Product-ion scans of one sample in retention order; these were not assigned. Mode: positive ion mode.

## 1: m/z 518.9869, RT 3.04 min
M/Z, rel. int.
246.924, 334
248.911, 248
309.850, 209
333.366, 331
344.262, 65
350.881, 191
361.944, 130
392.822, 137
402.345, 65
406.882, 342
412.813, 176
412.860, 122
436.281, 306
451.498, 385
455.745, 237
461.336, 324
475.825, 255
484.778, 223
498.496, 234
499.027, 439
507.490, 1000
507.655, 302
507.987, 151
508.506, 259
511.021, 396
516.437, 237
516.508, 798

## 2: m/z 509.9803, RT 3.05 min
M/Z, rel. int.
164.955, 271
185.041, 250
203.039, 202
236.962, 202
299.846, 207
319.928, 210
337.411, 296
343.897, 145
344.899, 194
350.970, 126
357.853, 94
358.799, 290
383.935, 118
392.868, 239
402.928, 108
413.932, 191
415.301, 91
416.828, 126
436.070, 124
449.351, 263
454.026, 237
454.913, 207
455.798, 148
455.966, 183
465.877, 175
472.848, 207
480.796, 89
489.504, 261
492.032, 97
493.232, 134
493.802, 250
498.508, 242
500.005, 409
507.501, 1000
507.940, 320
507.998, 648

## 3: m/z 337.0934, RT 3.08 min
M/Z, rel. int.
242.905, 870
259.208, 513
265.202, 157
265.831, 669
274.892, 678
283.905, 1000
289.133, 478
290.894, 905
292.896, 217
296.938, 148
302.881, 600
303.690, 157
320.878, 191
335.027, 583
335.140, 765
335.212, 556

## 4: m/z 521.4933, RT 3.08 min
M/Z, rel. int.
165.940, 145
236.962, 151
264.890, 106
276.898, 165
305.848, 159
312.954, 110
321.925, 80
322.345, 241
341.896, 213
358.000, 215
372.814, 124
376.871, 189
423.972, 193
431.899, 127
433.941, 137
442.477, 187
446.841, 120
465.834, 151
471.805, 175
480.444, 64
481.448, 86
482.894, 143
489.991, 143
493.009, 108
495.804, 255
498.487, 544
498.995, 506
500.524, 157
501.483, 239
502.794, 211
507.497, 1000
507.992, 118
508.497, 157
509.496, 219
509.891, 104

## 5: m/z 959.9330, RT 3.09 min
M/Z, rel. int.
160.182, 130
262.880, 473
507.487, 459
531.387, 123
608.680, 123
648.649, 301
660.721, 555
750.819, 678
802.649, 438
825.959, 445
838.719, 541
864.687, 438
866.695, 219
868.645, 75
896.385, 1000
922.026, 466
944.024, 315
946.665, 171
948.395, 336
956.006, 507
957.986, 987

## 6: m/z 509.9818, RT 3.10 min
M/Z, rel. int.
249.927, 61
250.917, 141
305.828, 77
308.840, 47
330.957, 65
339.239, 62
339.936, 69
361.870, 130
371.368, 83
374.889, 67
394.298, 104
395.486, 169
401.855, 138
445.120, 62
449.965, 54
451.484, 104
452.001, 94
489.505, 87
491.948, 86
507.498, 1000
507.987, 202

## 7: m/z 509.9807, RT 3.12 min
M/Z, rel. int.
221.023, 145
229.925, 67
248.921, 141
293.071, 83
304.236, 171
304.334, 173
313.882, 157
316.928, 119
319.931, 171
320.924, 123
339.943, 131
340.916, 161
374.826, 95
377.881, 153
395.815, 111
428.838, 93
449.915, 206
453.505, 143
453.939, 196
454.896, 93
457.813, 141
463.198, 224
464.872, 127
472.934, 129
480.472, 171
482.417, 218
497.405, 71
498.487, 562
498.707, 89
498.996, 303
499.497, 143
499.848, 73
500.399, 113
507.498, 1000
507.662, 149
507.993, 512

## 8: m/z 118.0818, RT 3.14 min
M/Z, rel. int.
97.031, 1000

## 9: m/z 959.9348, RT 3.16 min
M/Z, rel. int.
175.860, 117
250.999, 675
311.221, 117
339.936, 351
453.941, 279
456.275, 71
460.487, 461
543.974, 351
582.711, 506
594.873, 325
632.707, 331
639.369, 162
657.970, 649
664.854, 247
685.136, 292
708.663, 435
711.220, 305
722.117, 117
732.722, 299
751.343, 117
769.735, 318
778.598, 318
801.930, 156
846.587, 331
854.996, 117
867.615, 266
876.077, 130
922.037, 539
935.888, 429
957.989, 1000

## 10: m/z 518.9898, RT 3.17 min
M/Z, rel. int.
133.023, 67
173.046, 348
202.090, 67
229.920, 142
274.917, 389
284.823, 300
293.995, 300
339.969, 45
352.858, 337
356.252, 195
365.911, 326
370.863, 251
372.943, 221
423.147, 326
439.154, 266
457.688, 64
460.518, 232
462.793, 187
476.846, 135
498.498, 914
499.491, 686
505.885, 367
507.493, 1000
507.738, 277
509.498, 344
511.004, 109
512.122, 322
516.500, 266

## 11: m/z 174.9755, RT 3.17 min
M/Z, rel. int.
115.031, 236
138.964, 309
143.055, 579
144.030, 412
156.026, 352
156.969, 1000

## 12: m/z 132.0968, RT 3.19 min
M/Z, rel. int.
81.527, 1000
86.095, 552
100.506, 888
108.515, 702
113.964, 993

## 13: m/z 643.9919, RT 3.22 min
M/Z, rel. int.
348.051, 728
388.905, 357
431.800, 657
437.366, 528
459.837, 1000
473.840, 414
506.799, 164
509.742, 328
516.742, 350
522.765, 393
548.777, 414
570.580, 657
585.033, 79
590.489, 657
590.734, 379
594.031, 386
616.261, 486
635.463, 279
638.307, 179

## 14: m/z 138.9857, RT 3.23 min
M/Z, rel. int.
84.955, 276
102.968, 785
120.980, 1000

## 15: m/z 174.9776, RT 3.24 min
M/Z, rel. int.
128.105, 395
130.122, 422
156.964, 1000
157.958, 356

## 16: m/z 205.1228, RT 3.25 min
M/Z, rel. int.
143.998, 107
178.118, 1000
196.128, 123

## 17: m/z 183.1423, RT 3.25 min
M/Z, rel. int.
100.073, 223
156.137, 1000
156.193, 136
159.974, 370
166.958, 149
166.982, 77
175.961, 87

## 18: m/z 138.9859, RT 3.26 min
M/Z, rel. int.
84.959, 824
102.968, 1000
120.981, 579

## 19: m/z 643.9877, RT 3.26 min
M/Z, rel. int.
250.096, 818
272.748, 173
319.080, 769
396.814, 721
467.064, 596
515.997, 760
522.793, 1000
534.790, 356
544.793, 692
572.762, 510
590.733, 962
597.873, 423
601.993, 423
604.775, 625
641.849, 548

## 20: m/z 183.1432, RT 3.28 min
M/Z, rel. int.
84.956, 159
141.959, 246
156.133, 1000
157.140, 410
163.974, 640
166.957, 377
177.982, 596

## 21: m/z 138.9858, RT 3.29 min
M/Z, rel. int.
84.956, 1000
102.969, 940
104.084, 169
120.978, 557

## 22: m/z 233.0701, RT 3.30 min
M/Z, rel. int.
149.940, 724
178.970, 765
186.899, 694
198.994, 745
213.943, 888
216.108, 367
219.075, 704
226.948, 479
228.741, 1000

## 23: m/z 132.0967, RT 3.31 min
M/Z, rel. int.
86.096, 1000
132.094, 167

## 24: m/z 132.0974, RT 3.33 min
M/Z, rel. int.
86.095, 230
97.064, 134
107.892, 40
126.962, 161
132.099, 1000

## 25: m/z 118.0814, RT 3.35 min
M/Z, rel. int.
97.028, 1000
109.430, 150

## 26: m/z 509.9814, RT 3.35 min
M/Z, rel. int.
229.925, 145
266.852, 89
270.168, 203
330.963, 91
336.712, 134
340.942, 119
343.809, 100
350.864, 96
359.376, 97
360.847, 92
370.803, 70
383.840, 119
383.969, 108
401.798, 110
428.847, 121
430.302, 192
434.351, 96
442.508, 143
442.841, 117
446.886, 102
451.492, 140
451.968, 111
463.457, 199
463.839, 112
464.837, 91
465.853, 148
477.798, 88
480.502, 181
484.886, 88
490.510, 136
494.832, 119
495.212, 184
498.490, 1000
498.994, 134
507.496, 350
507.996, 409

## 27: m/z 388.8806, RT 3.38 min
M/Z, rel. int.
130.871, 67
149.021, 319
194.916, 259
233.933, 418
237.116, 255
244.857, 426
263.904, 67
272.881, 381
290.892, 455
299.982, 207
310.820, 367
314.834, 296
315.737, 78
317.845, 193
321.897, 274
324.845, 263
327.853, 381
328.933, 296
330.957, 300
331.208, 330
332.847, 267
332.879, 159
334.852, 263
349.927, 241
350.869, 274
352.870, 400
368.882, 1000
369.882, 233
377.876, 333
387.250, 78
387.280, 263

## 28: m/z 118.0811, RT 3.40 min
M/Z, rel. int.
100.023, 769
103.996, 1000

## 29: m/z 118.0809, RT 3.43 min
M/Z, rel. int.
118.032, 212
118.085, 1000

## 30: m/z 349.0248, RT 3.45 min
M/Z, rel. int.
156.023, 175
193.020, 160
206.042, 417
214.926, 222
239.243, 314
244.961, 459
245.108, 371
261.918, 417
263.882, 490
306.063, 268
308.899, 350
311.075, 227
318.876, 495
324.076, 371
327.358, 98
328.873, 98
330.056, 546
330.107, 144
331.212, 412
332.044, 98
334.002, 314
339.059, 1000
339.863, 62
340.056, 479
345.911, 330

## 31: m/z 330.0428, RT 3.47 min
M/Z, rel. int.
182.961, 640
196.907, 1000
239.001, 1000
240.862, 600
290.896, 213
294.921, 827
312.921, 773
313.918, 920
314.208, 560

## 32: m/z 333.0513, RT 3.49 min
M/Z, rel. int.
97.076, 752
138.165, 144
147.854, 152
188.798, 416
217.036, 896
224.894, 720
229.855, 1000
242.010, 512
276.916, 640
288.893, 680
289.129, 504
295.195, 336
315.975, 496
331.210, 784

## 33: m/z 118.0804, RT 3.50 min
M/Z, rel. int.
100.020, 1000

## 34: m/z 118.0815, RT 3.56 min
M/Z, rel. int.
99.015, 114
100.092, 151
118.085, 1000

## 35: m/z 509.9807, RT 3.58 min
M/Z, rel. int.
139.924, 78
166.034, 354
181.024, 259
186.987, 271
249.895, 233
296.985, 362
320.920, 233
329.885, 86
339.947, 586
342.891, 384
354.887, 254
367.229, 116
367.837, 86
368.689, 134
368.872, 181
368.983, 354
372.843, 190
414.833, 297
422.991, 366
431.409, 470
432.907, 297
433.801, 293
434.935, 211
438.843, 259
446.847, 280
448.801, 276
452.961, 354
454.926, 246
473.848, 526
475.235, 310
476.801, 168
481.806, 142
482.882, 590
484.264, 453
507.496, 1000
507.994, 323

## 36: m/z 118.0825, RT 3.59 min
M/Z, rel. int.
100.025, 124
118.086, 1000

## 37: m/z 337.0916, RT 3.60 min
M/Z, rel. int.
124.942, 148
147.881, 141
232.940, 1000
261.849, 524
261.928, 555
290.885, 633
325.075, 672
335.313, 141

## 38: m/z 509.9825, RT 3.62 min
M/Z, rel. int.
95.008, 160
167.936, 150
206.994, 161
245.941, 73
247.940, 82
267.913, 144
314.847, 108
328.873, 191
340.920, 175
343.060, 93
360.935, 106
368.874, 129
369.083, 73
370.882, 134
380.844, 194
385.475, 75
387.098, 134
424.477, 111
426.824, 82
432.338, 98
433.951, 88
449.848, 111
451.493, 99
451.950, 57
453.957, 171
454.916, 121
461.832, 111
479.879, 57
484.864, 96
487.887, 70
498.505, 437
498.574, 294
498.657, 251
498.989, 124
507.496, 1000
507.982, 64

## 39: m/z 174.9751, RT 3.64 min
M/Z, rel. int.
150.013, 1000
156.960, 917
157.982, 792

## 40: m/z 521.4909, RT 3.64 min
M/Z, rel. int.
175.986, 218
227.931, 350
246.924, 278
247.935, 350
250.811, 197
292.879, 222
321.928, 671
347.146, 406
350.391, 380
356.812, 346
379.927, 235
396.852, 222
405.859, 299
421.891, 393
425.880, 179
433.946, 449
444.996, 98
448.772, 167
450.921, 265
459.695, 103
460.363, 333
460.946, 291
467.860, 440
473.010, 188
474.822, 162
498.503, 500
498.998, 393
500.485, 564
501.201, 333
507.339, 303
507.509, 1000
508.006, 684
508.494, 479
509.939, 107
518.557, 132
519.504, 359

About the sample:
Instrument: maXis
Run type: pooled QC
Method: C18 reverse phase, ESI positive, maXis
Data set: Shiseido skin samples
